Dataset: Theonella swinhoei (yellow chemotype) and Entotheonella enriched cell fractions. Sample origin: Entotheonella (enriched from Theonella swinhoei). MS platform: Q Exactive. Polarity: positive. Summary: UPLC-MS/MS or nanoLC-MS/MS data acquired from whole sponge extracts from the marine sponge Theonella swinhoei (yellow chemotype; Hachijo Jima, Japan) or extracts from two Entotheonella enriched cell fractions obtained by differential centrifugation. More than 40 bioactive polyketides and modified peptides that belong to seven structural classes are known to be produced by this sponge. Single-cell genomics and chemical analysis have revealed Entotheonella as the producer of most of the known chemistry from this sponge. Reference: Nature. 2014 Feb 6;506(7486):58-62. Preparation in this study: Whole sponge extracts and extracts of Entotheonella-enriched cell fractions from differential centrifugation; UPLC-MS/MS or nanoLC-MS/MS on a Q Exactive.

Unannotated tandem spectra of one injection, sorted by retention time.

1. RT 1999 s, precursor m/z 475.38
1) (236.1492) 100
2) (456.3683) 50
3) (475.3825) 29
4) (135.0806) 17
5) (457.3717) 16
6) (237.1525) 12
7) (144.1020) 11
8) (133.0861) 8
9) (295.1724) 6
10) (277.1619) 4
11) (458.3754) 3
12) (133.0651) 3

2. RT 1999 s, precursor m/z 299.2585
1) (95.0861) 100
2) (81.0705) 90
3) (69.0707) 76
4) (109.1016) 68
5) (83.0862) 66
6) (97.1017) 52
7) (57.0708) 45
8) (67.0550) 44
9) (123.1171) 33
10) (71.0863) 30
11) (121.1015) 29
12) (135.1169) 26
13) (89.0604) 25
14) (107.0860) 25
15) (133.1013) 24
16) (55.0551) 23
17) (93.0705) 23
18) (96.0894) 20

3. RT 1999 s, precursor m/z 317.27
1) (95.0861) 100
2) (71.0863) 70
3) (81.0705) 66
4) (109.1016) 66
5) (69.0707) 61
6) (85.1018) 58
7) (83.0862) 57
8) (97.1017) 55
9) (256.2634) 48
10) (123.1171) 44
11) (111.1172) 41
12) (299.2579) 36
13) (89.0603) 30
14) (155.0163) 26
15) (243.0476) 25
16) (137.1326) 22
17) (67.0550) 20
18) (135.1170) 19

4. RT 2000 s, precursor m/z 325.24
1) (98.9847) 100
2) (174.9922) 14
3) (149.0234) 10

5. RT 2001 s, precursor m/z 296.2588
1) (95.0861) 100
2) (81.0705) 94
3) (109.1016) 71
4) (67.0550) 48
5) (69.0707) 44
6) (83.0862) 38
7) (123.1171) 36
8) (121.1015) 34
9) (97.1017) 30
10) (135.1170) 30
11) (93.0705) 26
12) (107.0860) 25
13) (195.0840) 19
14) (133.1013) 19
15) (149.1326) 18
16) (147.1169) 18
17) (161.1326) 16
18) (137.1326) 16

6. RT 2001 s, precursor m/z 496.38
1) (184.0733) 100
2) (104.1074) 93
3) (227.2005) 12
4) (185.0768) 6
5) (124.9999) 6
6) (478.3289) 5
7) (105.1107) 5
8) (313.2734) 4
9) (117.0914) 3

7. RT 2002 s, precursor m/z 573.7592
1) (175.1329) 100
2) (157.1224) 50
3) (233.1745) 38
4) (256.2635) 11
5) (159.1377) 10
6) (563.3759) 10
7) (505.3341) 10
8) (447.2903) 9
9) (291.2156) 9
10) (389.2512) 9
11) (176.1369) 8
12) (133.0861) 8
13) (309.2278) 5
14) (251.1851) 5
15) (173.1177) 4
16) (158.1255) 4
17) (137.1070) 3
18) (193.1433) 3

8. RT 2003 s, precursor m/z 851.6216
1) (175.1329) 100
2) (157.1224) 66
3) (233.1743) 28
4) (118.0950) 15
5) (159.1382) 14
6) (173.1172) 6
7) (195.0836) 6
8) (176.1369) 6
9) (798.5116) 5
10) (158.1255) 5
11) (358.1951) 4
12) (544.7042) 4
13) (133.0860) 4
14) (309.2286) 4
15) (208.9203) 4
16) (251.1848) 3
17) (215.1634) 3
18) (279.8840) 3

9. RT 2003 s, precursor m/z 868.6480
1) (175.1330) 100
2) (157.1223) 54
3) (632.5450) 40
4) (195.0836) 35
5) (676.5729) 33
6) (233.1743) 32
7) (852.6743) 31
8) (133.0860) 24
9) (588.5273) 21
10) (720.5964) 18
11) (621.4150) 15
12) (358.1954) 14
13) (385.1788) 14
14) (176.1364) 14
15) (679.4611) 13
16) (668.4943) 13
17) (159.1377) 13
18) (581.2424) 12

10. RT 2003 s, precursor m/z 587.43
1) (149.0234) 100
2) (309.2032) 79
3) (256.2634) 52
4) (327.2890) 40
5) (175.1330) 34
6) (177.0548) 31
7) (195.0836) 28
8) (227.2005) 18
9) (358.1960) 17
10) (157.1224) 17
11) (447.2928) 16
12) (233.1747) 14
13) (563.3764) 14
14) (505.3358) 14
15) (362.1391) 13
16) (389.2504) 12
17) (173.0717) 12
18) (264.0649) 11

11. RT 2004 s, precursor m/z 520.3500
1) (341.2110) 100
2) (299.0616) 45
3) (342.2145) 28
4) (184.0734) 16
5) (167.0555) 13
6) (300.0621) 13
7) (241.1224) 13
8) (177.1272) 10
9) (133.0861) 10
10) (344.9762) 10
11) (239.1093) 8
12) (301.0592) 7
13) (195.0840) 7
14) (149.0449) 6
15) (359.0281) 5
16) (326.2237) 4
17) (225.0428) 4
18) (357.1879) 4

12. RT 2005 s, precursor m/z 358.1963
1) (343.1725) 100
2) (358.1958) 98
3) (195.0839) 53
4) (139.0213) 28
5) (344.1755) 28
6) (153.0369) 11
7) (179.0526) 11
8) (196.0873) 7
9) (345.1711) 7
10) (193.0683) 6
11) (162.1043) 5
12) (161.0961) 5
13) (194.0758) 5
14) (133.1015) 4
15) (87.0270) 3

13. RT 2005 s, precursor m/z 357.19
1) (195.0838) 100
2) (343.1724) 85
3) (139.0212) 28
4) (344.1756) 19
5) (153.0369) 11
6) (193.0684) 8
7) (196.0869) 6
8) (194.0759) 5
9) (161.0960) 5
10) (162.1039) 4
11) (179.0528) 4
12) (247.0778) 3

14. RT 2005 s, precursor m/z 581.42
1) (255.2318) 100
2) (256.2353) 19
3) (175.1331) 12
4) (171.1380) 7
5) (447.2922) 6
6) (302.2453) 6
7) (157.1223) 5
8) (233.1745) 5
9) (505.3348) 5
10) (563.3756) 5
11) (157.0860) 4
12) (389.2509) 4

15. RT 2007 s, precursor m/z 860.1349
1) (175.1330) 100
2) (157.1224) 49
3) (233.1744) 30
4) (195.0840) 18
5) (159.1379) 11
6) (358.1931) 8
7) (176.1361) 8
8) (133.0860) 8
9) (184.0737) 5
10) (734.9152) 5
11) (158.1260) 5
12) (265.1585) 5
13) (422.8578) 4
14) (276.8156) 4
15) (280.6983) 4
16) (242.2113) 4

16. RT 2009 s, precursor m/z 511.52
1) (256.2632) 100
2) (184.0734) 61
3) (257.2665) 20
4) (255.2317) 18
5) (117.0913) 6
6) (185.0771) 5
7) (115.0757) 4
8) (256.2387) 4

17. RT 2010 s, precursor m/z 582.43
1) (255.2319) 100
2) (256.2355) 20
3) (227.2007) 12
4) (157.0861) 5
5) (175.1330) 3
6) (133.0861) 3

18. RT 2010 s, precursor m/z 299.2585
1) (95.0861) 100
2) (81.0705) 89
3) (69.0707) 73
4) (109.1016) 71
5) (83.0862) 68
6) (97.1017) 53
7) (67.0550) 45
8) (57.0708) 45
9) (123.1171) 34
10) (71.0863) 33
11) (121.1015) 31
12) (89.0603) 31
13) (93.0705) 26
14) (135.1170) 26
15) (55.0551) 23
16) (107.0859) 23
17) (133.1013) 23
18) (96.0894) 19

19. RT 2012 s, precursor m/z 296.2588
1) (95.0861) 100
2) (81.0705) 94
3) (109.1016) 72
4) (67.0550) 50
5) (69.0706) 44
6) (121.1015) 36
7) (123.1171) 36
8) (83.0862) 34
9) (135.1170) 28
10) (97.1017) 26
11) (107.0859) 26
12) (93.0705) 23
13) (147.1169) 20
14) (135.0807) 18
15) (133.1013) 17
16) (149.1326) 17
17) (137.1327) 15
18) (161.1325) 14

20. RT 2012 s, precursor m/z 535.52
1) (256.2633) 100
2) (255.2317) 28
3) (257.2667) 20
4) (299.0616) 14
5) (263.2367) 8
6) (117.0913) 6
7) (245.2264) 5
8) (167.0555) 4
9) (115.0756) 4
10) (123.1171) 4
11) (175.1330) 3
12) (184.0732) 3
13) (344.9757) 3
14) (135.1169) 3
15) (149.1326) 3
16) (163.1482) 3

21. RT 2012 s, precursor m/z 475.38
1) (236.1491) 100
2) (135.0805) 63
3) (456.3680) 47
4) (295.1724) 42
5) (277.1618) 29
6) (475.3823) 25
7) (457.3714) 18
8) (237.1523) 12
9) (144.1019) 11
10) (296.1754) 11
11) (165.0369) 10
12) (133.0860) 9
13) (278.1650) 7
14) (136.0838) 7
15) (167.0526) 6
16) (256.2632) 5
17) (356.1873) 5
18) (179.0527) 4

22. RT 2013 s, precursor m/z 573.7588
1) (175.1329) 100
2) (157.1223) 50
3) (233.1747) 37
4) (256.2632) 33
5) (505.3351) 11
6) (563.3757) 10
7) (176.1360) 10
8) (159.1379) 9
9) (309.2269) 9
10) (291.2152) 8
11) (318.2404) 8
12) (447.2899) 8
13) (389.2515) 8
14) (173.1168) 8
15) (133.0860) 7
16) (251.1848) 7
17) (367.2689) 6
18) (257.2659) 5

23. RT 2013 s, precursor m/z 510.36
1) (256.2632) 100
2) (184.0733) 32
3) (257.2664) 15
4) (255.2316) 8
5) (117.0912) 3

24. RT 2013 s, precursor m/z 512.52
1) (256.2633) 100
2) (257.2665) 21
3) (184.0734) 19
4) (255.2317) 6

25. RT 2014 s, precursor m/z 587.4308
1) (256.2633) 100
2) (175.1329) 42
3) (149.0234) 40
4) (309.2027) 34
5) (157.1223) 22
6) (257.2667) 21
7) (233.1751) 13
8) (177.0549) 11
9) (362.1399) 9
10) (227.2002) 8
11) (327.2887) 8
12) (563.3742) 8
13) (447.2922) 7
14) (310.2059) 7
15) (228.2038) 7
16) (505.3331) 6
17) (389.2513) 6
18) (173.0717) 6

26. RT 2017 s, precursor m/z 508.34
1) (184.0734) 100
2) (256.2633) 27
3) (255.2316) 22
4) (117.0913) 7
5) (228.2321) 5
6) (115.0757) 5
7) (125.0001) 4
8) (492.3444) 3

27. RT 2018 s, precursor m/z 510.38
1) (256.2634) 100
2) (184.0734) 22
3) (257.2665) 14
4) (255.2318) 4

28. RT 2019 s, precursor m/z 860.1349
1) (175.1329) 100
2) (157.1222) 56
3) (233.1744) 39
4) (184.0734) 17
5) (133.0861) 16
6) (459.2486) 14
7) (159.1380) 13
8) (737.5064) 6
9) (176.1365) 6
10) (479.2652) 5
11) (158.1260) 5
12) (853.5743) 5
13) (256.2624) 4
14) (313.2728) 4
15) (621.4149) 4
16) (215.1633) 4
17) (367.2739) 4
18) (255.2322) 4

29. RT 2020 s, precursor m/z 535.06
1) (256.2633) 100
2) (255.2317) 22
3) (257.2665) 17
4) (299.0615) 9
5) (263.2368) 8
6) (245.2265) 6
7) (278.2451) 5
8) (117.0912) 4
9) (123.1171) 3

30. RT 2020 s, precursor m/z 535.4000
1) (256.2633) 100
2) (255.2318) 26
3) (257.2666) 17
4) (263.2367) 7
5) (299.0613) 7
6) (245.2262) 6
7) (278.2450) 4
8) (123.1171) 3
9) (117.0913) 3

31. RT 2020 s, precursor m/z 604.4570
1) (175.1330) 100
2) (149.0234) 95
3) (256.2634) 87
4) (157.1225) 49
5) (233.1745) 46
6) (318.2402) 37
7) (447.2927) 35
8) (505.3351) 33
9) (563.3769) 32
10) (362.1391) 31
11) (174.9923) 30
12) (133.0861) 30
13) (177.0548) 29
14) (302.2453) 28
15) (389.2509) 27
16) (264.0653) 26
17) (351.2501) 20
18) (304.0966) 20

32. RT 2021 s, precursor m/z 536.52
1) (256.2631) 100
2) (255.2318) 27
3) (257.2666) 19
4) (263.2367) 7
5) (299.0614) 6
6) (256.2372) 5
7) (245.2264) 5
8) (123.1170) 3

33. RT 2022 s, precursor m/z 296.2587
1) (95.0861) 100
2) (81.0705) 92
3) (109.1016) 69
4) (67.0550) 49
5) (69.0707) 44
6) (83.0862) 36
7) (123.1171) 35
8) (121.1015) 33
9) (97.1017) 30
10) (135.1169) 26
11) (93.0705) 25
12) (107.0859) 25
13) (256.2632) 24
14) (147.1167) 22
15) (133.1013) 17
16) (149.1326) 17
17) (57.0708) 17
18) (135.0807) 16

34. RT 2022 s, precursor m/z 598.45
1) (255.2317) 100
2) (256.2349) 18
3) (175.1330) 12
4) (256.2634) 11
5) (233.1743) 6
6) (157.1224) 6
7) (133.0861) 4
8) (318.2400) 4

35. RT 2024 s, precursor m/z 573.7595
1) (175.1329) 100
2) (256.2633) 86
3) (157.1224) 43
4) (233.1745) 37
5) (318.2397) 29
6) (257.2674) 21
7) (133.0859) 13
8) (176.1362) 11
9) (389.2531) 9
10) (159.1378) 9
11) (291.2160) 9
12) (367.2677) 8
13) (505.3344) 7
14) (251.1850) 7
15) (193.1436) 7
16) (321.2403) 7
17) (447.2914) 7
18) (173.1176) 6

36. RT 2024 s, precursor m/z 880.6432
1) (175.1329) 100
2) (157.1221) 67
3) (125.0000) 26
4) (169.0262) 25
5) (133.0860) 23
6) (233.1746) 19
7) (176.1363) 10
8) (159.1379) 6
9) (256.2636) 5
10) (385.1774) 5
11) (173.1173) 5
12) (309.2278) 5
13) (177.1123) 5
14) (213.0518) 4
15) (151.0152) 4
16) (149.0235) 4
17) (158.1252) 4
18) (135.0807) 3

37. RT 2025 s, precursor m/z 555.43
1) (255.2318) 100
2) (256.2350) 20
3) (302.2452) 11
4) (256.2633) 7
5) (117.0913) 6
6) (115.0757) 5
7) (175.1330) 4
8) (133.0860) 3

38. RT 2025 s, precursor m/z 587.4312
1) (256.2634) 100
2) (175.1329) 34
3) (149.0235) 31
4) (157.1225) 24
5) (257.2677) 21
6) (309.2027) 14
7) (233.1744) 10
8) (447.2929) 7
9) (176.1361) 5
10) (227.1998) 4
11) (177.0553) 4
12) (563.3777) 4
13) (133.0863) 3

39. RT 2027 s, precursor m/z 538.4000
1) (255.2319) 100
2) (256.2635) 80
3) (257.2664) 28
4) (340.3209) 20
5) (256.2354) 19
6) (299.0618) 6
7) (282.2791) 6
8) (227.2004) 6
9) (283.2600) 5
10) (123.1170) 5
11) (265.2525) 3
12) (247.2418) 3

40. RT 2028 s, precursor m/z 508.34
1) (184.0734) 100
2) (256.2633) 22
3) (255.2315) 15
4) (228.2321) 10
5) (117.0913) 5
6) (125.0000) 4
7) (492.3439) 3
8) (490.3287) 3
9) (115.0758) 3

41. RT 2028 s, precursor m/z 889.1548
1) (175.1329) 100
2) (157.1225) 58
3) (233.1747) 41
4) (184.0735) 18
5) (256.2636) 17
6) (283.2634) 16
7) (795.5467) 15
8) (679.4591) 14
9) (737.5013) 14
10) (159.1378) 13
11) (133.0861) 13
12) (447.2914) 12
13) (853.5858) 11
14) (621.4167) 11
15) (505.3331) 11
16) (176.1360) 10
17) (385.1791) 10
18) (563.3791) 8

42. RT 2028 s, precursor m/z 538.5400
1) (256.2625) 100
2) (255.2318) 91
3) (257.2664) 32
4) (340.3207) 22
5) (256.2348) 21
6) (227.2004) 7
7) (282.2788) 7
8) (299.0614) 6
9) (123.1171) 5
10) (247.2419) 5
11) (283.2594) 5
12) (265.2522) 4
13) (135.1170) 3

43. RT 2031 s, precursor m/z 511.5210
1) (256.2634) 100
2) (257.2667) 19
3) (184.0735) 11
4) (59.0500) 9
5) (104.1075) 7

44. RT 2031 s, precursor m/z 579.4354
1) (255.2318) 100
2) (325.2372) 15
3) (175.1330) 12
4) (302.2453) 9
5) (149.0235) 9
6) (256.2632) 8
7) (495.8340) 6
8) (171.1379) 6
9) (157.1225) 5
10) (133.0861) 5
11) (233.1748) 5
12) (123.1171) 5
13) (505.3347) 4
14) (379.3935) 4
15) (299.0617) 4
16) (447.2926) 4
17) (563.3765) 4
18) (323.2550) 4

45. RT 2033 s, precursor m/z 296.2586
1) (95.0861) 100
2) (81.0705) 87
3) (109.1016) 69
4) (67.0550) 46
5) (69.0707) 41
6) (83.0862) 36
7) (123.1171) 35
8) (121.1015) 29
9) (97.1017) 28
10) (135.1169) 26
11) (107.0859) 25
12) (93.0705) 24
13) (256.2632) 19
14) (147.1168) 19
15) (149.1326) 15
16) (133.1013) 15
17) (57.0707) 14
18) (137.1325) 14

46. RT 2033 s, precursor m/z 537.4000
1) (256.2631) 100
2) (255.2319) 43
3) (257.2665) 20
4) (256.2362) 9
5) (282.2790) 7
6) (247.2419) 5
7) (299.0613) 4
8) (265.2523) 3

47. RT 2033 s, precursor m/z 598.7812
1) (255.2318) 100
2) (256.2633) 86
3) (175.1330) 48
4) (157.1224) 23
5) (233.1744) 22
6) (256.2350) 21
7) (318.2404) 18
8) (505.3357) 14
9) (563.3781) 13
10) (447.2920) 12
11) (389.2510) 9
12) (257.2659) 8
13) (133.0862) 7
14) (299.0606) 6
15) (227.2005) 5
16) (176.1362) 5
17) (291.2155) 5
18) (159.1381) 5

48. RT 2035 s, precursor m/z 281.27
1) (83.0862) 100
2) (97.1017) 99
3) (95.0861) 88
4) (69.0707) 84
5) (81.0706) 76
6) (109.1016) 62
7) (135.1170) 57
8) (111.1172) 50
9) (121.1015) 46
10) (114.0917) 43
11) (149.1326) 42
12) (123.1171) 36
13) (100.0762) 36
14) (247.2421) 35
15) (71.0863) 32
16) (67.0551) 29
17) (263.2367) 28
18) (97.0653) 28

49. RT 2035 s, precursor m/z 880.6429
1) (175.1330) 100
2) (157.1224) 71
3) (125.0001) 21
4) (133.0860) 20
5) (184.0734) 12
6) (233.1746) 11
7) (176.1360) 9
8) (256.2635) 7
9) (159.1379) 7
10) (169.0261) 7
11) (599.4537) 7
12) (601.2363) 6
13) (549.6787) 6
14) (158.1257) 4
15) (227.9867) 4

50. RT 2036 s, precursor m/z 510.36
1) (256.2633) 100
2) (184.0734) 29
3) (257.2666) 14
4) (255.2317) 3

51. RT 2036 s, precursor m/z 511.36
1) (256.2632) 100
2) (184.0733) 21
3) (257.2664) 19
4) (255.2317) 5

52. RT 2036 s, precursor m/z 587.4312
1) (256.2635) 100
2) (175.1331) 39
3) (149.0236) 29
4) (157.1228) 25
5) (257.2664) 17
6) (233.1743) 13
7) (304.2619) 12
8) (177.0543) 7
9) (309.2025) 6
10) (509.5813) 4
11) (302.2458) 3
12) (339.0410) 3

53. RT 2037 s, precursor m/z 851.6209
1) (175.1332) 100
2) (157.1223) 67
3) (233.1752) 22
4) (133.0859) 11
5) (159.1379) 11
6) (256.2646) 11
7) (118.0947) 11
8) (184.0738) 9
9) (385.1766) 8
10) (149.0235) 8
11) (371.1653) 7
12) (176.1364) 6
13) (309.2302) 6
14) (215.1803) 6
15) (403.2249) 6
16) (329.2989) 6
17) (285.1453) 6
18) (175.0738) 5

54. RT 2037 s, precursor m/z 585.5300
1) (256.2635) 100
2) (175.1331) 21
3) (304.2614) 16
4) (257.2661) 15
5) (157.1222) 10
6) (149.0236) 10
7) (227.2003) 9
8) (302.2446) 6
9) (329.1727) 6
10) (233.1751) 4
11) (256.2906) 3
12) (305.2644) 3

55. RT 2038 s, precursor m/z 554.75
1) (255.2317) 100
2) (256.2349) 20
3) (256.2634) 14
4) (117.0913) 7
5) (115.0757) 5
6) (175.1329) 4
7) (355.0691) 4
8) (133.0859) 3

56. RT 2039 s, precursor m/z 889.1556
1) (175.1330) 100
2) (157.1223) 61
3) (233.1746) 32
4) (795.5476) 19
5) (621.4183) 18
6) (133.0863) 16
7) (159.1378) 16
8) (737.5024) 16
9) (853.5837) 16
10) (679.4598) 15
11) (563.3738) 13
12) (447.2908) 13
13) (353.2654) 13
14) (385.1760) 11
15) (505.3310) 11
16) (184.0738) 7
17) (304.2606) 7
18) (176.1362) 7

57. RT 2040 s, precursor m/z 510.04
1) (256.2632) 100
2) (184.0734) 58
3) (255.2317) 10
4) (257.2665) 7
5) (185.0771) 3

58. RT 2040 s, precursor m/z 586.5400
1) (304.2607) 100
2) (175.1329) 86
3) (256.2630) 79
4) (157.1224) 46
5) (149.0233) 38
6) (305.2644) 26
7) (233.1747) 21
8) (227.1998) 20
9) (257.2661) 13
10) (177.0547) 12
11) (157.0856) 12
12) (309.2023) 11
13) (176.1362) 9
14) (329.1700) 9
15) (302.2427) 7
16) (159.1383) 5
17) (228.2038) 4
18) (174.9917) 4

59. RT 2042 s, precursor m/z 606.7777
1) (283.2628) 100
2) (175.1328) 45
3) (353.2658) 28
4) (174.9922) 27
5) (149.0233) 27
6) (157.1224) 24
7) (233.1748) 17
8) (325.2397) 16
9) (304.2601) 13
10) (505.3332) 11
11) (329.1718) 10
12) (177.0549) 10
13) (133.0860) 10
14) (389.2523) 10
15) (447.2932) 8
16) (563.3761) 8
17) (362.1393) 6
18) (251.0002) 6

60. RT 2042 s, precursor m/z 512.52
1) (256.2631) 100
2) (184.0733) 38
3) (257.2664) 21
4) (255.2317) 16
5) (256.2388) 4
6) (185.0769) 3

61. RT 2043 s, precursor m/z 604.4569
1) (149.0235) 100
2) (175.1329) 58
3) (320.2563) 40
4) (325.2390) 38
5) (157.1221) 34
6) (177.0548) 34
7) (304.2614) 31
8) (256.2632) 31
9) (233.1745) 19
10) (362.1405) 18
11) (321.2393) 18
12) (323.2562) 17
13) (318.2402) 16
14) (304.0970) 16
15) (174.0721) 13
16) (302.2451) 12
17) (173.0720) 12
18) (264.0656) 11

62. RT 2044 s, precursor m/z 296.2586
1) (95.0861) 100
2) (81.0705) 87
3) (109.1016) 66
4) (83.0862) 57
5) (69.0707) 56
6) (97.1017) 45
7) (67.0550) 43
8) (123.1171) 32
9) (121.1015) 29
10) (135.1170) 25
11) (93.0705) 22
12) (107.0860) 22
13) (147.1170) 21
14) (133.1013) 20
15) (57.0708) 19
16) (149.1326) 18
17) (71.0863) 17
18) (119.0858) 16

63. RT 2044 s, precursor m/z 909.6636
1) (175.1329) 100
2) (157.1225) 63
3) (429.2341) 39
4) (371.1772) 28
5) (233.1743) 27
6) (372.1756) 27
7) (184.0735) 24
8) (373.1750) 21
9) (133.0861) 19
10) (385.1786) 15
11) (543.1887) 13
12) (159.1379) 13
13) (256.2635) 13
14) (299.0622) 13
15) (313.2733) 12
16) (304.2608) 12
17) (581.2442) 11
18) (149.0238) 11

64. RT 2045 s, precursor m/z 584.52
1) (304.2610) 100
2) (256.2632) 24
3) (302.2455) 18
4) (305.2647) 16
5) (227.2007) 9
6) (329.1729) 5
7) (157.0860) 4
8) (303.2514) 4
9) (282.2788) 4
10) (283.2615) 4

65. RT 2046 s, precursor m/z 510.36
1) (256.2630) 100
2) (184.0735) 93
3) (255.2319) 69
4) (257.2666) 14
5) (256.2354) 14
6) (185.0771) 6
7) (492.3450) 5
8) (117.0912) 4
9) (125.0000) 3

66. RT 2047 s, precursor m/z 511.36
1) (256.2630) 100
2) (184.0734) 62
3) (255.2318) 55
4) (257.2665) 20
5) (256.2355) 12
6) (185.0769) 4
7) (492.3443) 3

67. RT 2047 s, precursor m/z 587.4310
1) (304.2608) 100
2) (149.0232) 49
3) (175.1328) 41
4) (256.2633) 37
5) (305.2642) 28
6) (157.1223) 24
7) (177.0548) 16
8) (233.1741) 7
9) (259.2426) 4
10) (309.2044) 4
11) (150.0266) 4
12) (176.1368) 3
13) (306.2658) 3

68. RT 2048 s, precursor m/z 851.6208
1) (175.1330) 100
2) (157.1224) 58
3) (233.1733) 24
4) (133.0859) 10
5) (256.2639) 9
6) (118.0949) 9
7) (304.2598) 8
8) (184.0736) 7
9) (712.4250) 7
10) (320.2549) 6
11) (255.2262) 6
12) (757.3276) 6
13) (159.1378) 6
14) (411.1387) 6
15) (507.0116) 6
16) (177.1641) 6
17) (340.8070) 6
18) (424.8851) 6

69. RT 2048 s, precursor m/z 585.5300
1) (304.2608) 100
2) (256.2633) 33
3) (305.2646) 21
4) (175.1327) 12
5) (302.2447) 11
6) (227.2004) 9
7) (157.1221) 6
8) (157.0859) 6
9) (149.0231) 6
10) (257.2666) 6
11) (233.1737) 3

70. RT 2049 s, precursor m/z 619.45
1) (175.1329) 100
2) (239.1066) 77
3) (339.2495) 75
4) (157.1223) 49
5) (149.0233) 45
6) (233.1746) 34
7) (304.2602) 32
8) (320.2554) 30
9) (447.2929) 29
10) (563.3766) 27
11) (505.3356) 25
12) (389.2512) 23
13) (365.2646) 21
14) (339.2866) 19
15) (295.1689) 16
16) (133.0859) 16
17) (256.2632) 15
18) (135.0806) 13

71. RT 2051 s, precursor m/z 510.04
1) (256.2627) 100
2) (255.2318) 98
3) (184.0734) 85
4) (256.2350) 18
5) (228.2321) 7
6) (257.2658) 6
7) (117.0913) 4
8) (185.0770) 4
9) (492.3437) 4
10) (124.9999) 3
11) (133.0860) 3

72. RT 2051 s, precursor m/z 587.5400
1) (304.2610) 100
2) (149.0234) 54
3) (256.2635) 38
4) (305.2646) 28
5) (175.1327) 23
6) (177.0547) 16
7) (157.1221) 10
8) (157.0858) 9
9) (233.1750) 7
10) (257.2668) 4

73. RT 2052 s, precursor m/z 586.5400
1) (304.2608) 100
2) (305.2645) 22
3) (175.1331) 17
4) (256.2636) 17
5) (149.0233) 13
6) (157.1220) 10
7) (233.1738) 5
8) (157.0864) 3

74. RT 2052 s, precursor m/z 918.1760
1) (581.2430) 100
2) (525.1804) 81
3) (582.2465) 36
4) (175.1330) 26
5) (393.0862) 24
6) (337.0233) 22
7) (526.1832) 20
8) (469.1180) 18
9) (304.2610) 15
10) (157.1225) 13
11) (354.2086) 12
12) (357.2040) 11
13) (233.1749) 9
14) (353.2640) 7
15) (637.3058) 7
16) (353.2122) 5
17) (583.2531) 5
18) (305.2637) 4
